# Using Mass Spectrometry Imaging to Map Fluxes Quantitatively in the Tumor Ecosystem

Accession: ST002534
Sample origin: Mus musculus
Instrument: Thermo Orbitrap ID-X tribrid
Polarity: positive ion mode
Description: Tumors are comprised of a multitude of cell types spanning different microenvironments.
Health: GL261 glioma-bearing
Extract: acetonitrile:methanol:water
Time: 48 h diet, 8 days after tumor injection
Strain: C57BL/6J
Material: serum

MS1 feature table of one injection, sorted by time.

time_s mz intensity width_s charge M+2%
218 500.249 2.2e4 19 - -
218 120.087 2.2e4 13 - -
218 488.249 2.2e4 17 - -
218 166.077 2.0e4 13 - -
218 145.097 1.9e4 38 - -
218 603.497 1.6e4 21 - -
218 495.343 1.4e4 13 - -
218 185.117 1.3e4 38 - -
218 75.010 1.0e4 19 - -
220 244.063 6.6e4 23 - -
220 77.073 3.2e4 15 - -
220 166.094 2.3e4 10 - -
220 472.254 2.0e4 19 - -
220 426.212 1.5e4 13 - -
220 484.254 1.5e4 15 - -
220 470.238 1.4e4 17 - -
220 414.212 1.1e4 13 - -
220 239.128 9.4e3 19 - -
220 163.132 9.2e3 23 - -
220 556.275 8.8e3 8 - -
222 151.096 3.7e4 13 - -
222 144.985 2.3e4 8 - -
222 188.068 1.5e4 17 - -
222 284.331 1.5e4 42 - -
222 562.286 1.4e4 13 - -
222 276.180 1.4e4 13 - -
222 482.238 1.3e4 17 - -
224 599.980 2.2e4 19 - -
224 340.394 2.0e4 149 - -
224 171.102 1.6e4 36 - -
224 79.029 1.2e4 19 - -
224 143.081 9.7e3 17 - -
224 165.127 8.3e3 19 - -
226 86.060 1.0e5 17 - -
226 122.094 3.4e4 11 - -
226 455.188 2.4e4 11 - -
226 522.003 1.4e4 25 - -
226 95.024 1.1e4 17 - -
228 139.050 1.5e5 17 - -
228 116.064 7.7e4 13 - -
